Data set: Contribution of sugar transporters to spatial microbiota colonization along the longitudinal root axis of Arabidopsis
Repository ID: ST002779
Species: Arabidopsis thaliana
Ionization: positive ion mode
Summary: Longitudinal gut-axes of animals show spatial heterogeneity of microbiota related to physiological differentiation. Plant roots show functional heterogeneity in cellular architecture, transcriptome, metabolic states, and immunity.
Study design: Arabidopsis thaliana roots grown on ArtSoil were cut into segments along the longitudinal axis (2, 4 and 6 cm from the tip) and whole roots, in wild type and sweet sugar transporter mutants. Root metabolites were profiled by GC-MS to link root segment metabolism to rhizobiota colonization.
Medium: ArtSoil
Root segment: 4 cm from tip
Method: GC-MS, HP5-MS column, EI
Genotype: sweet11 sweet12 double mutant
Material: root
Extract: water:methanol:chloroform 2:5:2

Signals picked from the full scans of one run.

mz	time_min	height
99.9	7.92	2.4e3
198.0	7.92	2.0e3
119.9	7.92	1.4e3
72.1	7.92	9.3e3
118.0	7.92	5.6e3
91.0	7.92	4.9e3
116.0	7.92	4.3e3
108.0	7.92	3.6e3
143.0	7.92	3.5e3
63.0	7.92	3.2e3
88.0	7.92	2.7e3
60.9	7.92	2.5e3
86.0	7.92	2.3e3
195.0	7.92	2.2e3
200.0	7.92	1.9e3
71.0	7.92	1.8e3
97.0	7.92	1.7e3
95.0	7.92	1.7e3
100.0	7.92	1.6e3
119.0	7.92	1.6e3
121.0	7.92	1.4e3
92.0	7.92	1.3e3
104.0	7.92	1.3e3
109.0	7.93	2.0e3
232.0	7.93	1.7e3
83.1	7.93	4.0e3
145.0	7.93	2.0e3
215.1	7.93	9.8e3
132.0	7.93	6.3e3
173.0	7.93	1.6e3
265.9	7.96	1.3e3
117.0	7.96	1.0e4
265.0	7.96	3.5e3
248.9	7.96	1.9e3
156.0	7.98	7.6e3
85.0	7.98	1.4e3
86.0	7.99	1.9e3
100.0	7.99	7.6e3
246.1	7.99	3.3e3
128.0	7.99	2.9e3
101.0	7.99	2.0e3
129.0	8.00	2.1e3
142.0	8.00	1.5e3
143.1	8.00	1.7e3
169.0	8.03	1.0e4
170.0	8.03	2.3e3
138.9	8.03	1.6e3
193.0	8.03	7.5e3
194.0	8.03	1.8e3
87.0	8.04	2.1e3
133.0	8.04	4.9e3
105.0	8.04	2.6e3
169.0	8.08	8.0e3
98.0	8.08	2.0e3
227.1	8.09	4.0e3
217.0	8.09	2.2e3
210.9	8.10	1.8e3
111.0	8.12	1.4e3
180.0	8.15	4.4e3
322.0	8.15	1.9e3
224.0	8.15	1.3e3
379.0	8.15	3.1e3
251.0	8.16	2.6e3
249.0	8.16	7.6e3
133.0	8.16	4.9e3
117.0	8.16	4.0e3
193.0	8.16	2.4e3
205.0	8.16	2.2e3
285.0	8.16	1.6e3
74.0	8.17	7.3e3
353.0	8.17	1.4e3
87.0	8.17	4.1e3
132.0	8.17	3.3e3
157.0	8.17	1.5e3
116.0	8.17	1.4e3
113.0	8.17	1.3e3
135.0	8.17	3.4e3
204.0	8.17	2.3e3
64.0	8.17	2.0e3
114.0	8.17	1.8e3
101.0	8.17	1.6e3
155.0	8.17	1.6e3
100.0	8.18	4.3e3
186.0	8.18	3.7e3
86.0	8.19	1.8e3
174.1	8.19	8.9e3
96.0	8.21	2.1e3
221.0	8.22	1.7e3
213.1	8.24	1.3e3
144.0	8.25	2.0e3
248.0	8.26	2.7e3
90.0	8.27	1.4e3
103.0	8.28	1.0e4
101.0	8.28	6.8e3
106.0	8.28	6.2e3
88.0	8.28	4.4e3
191.0	8.28	4.4e3
95.0	8.28	2.5e3
145.0	8.28	2.5e3
235.0	8.28	1.3e3
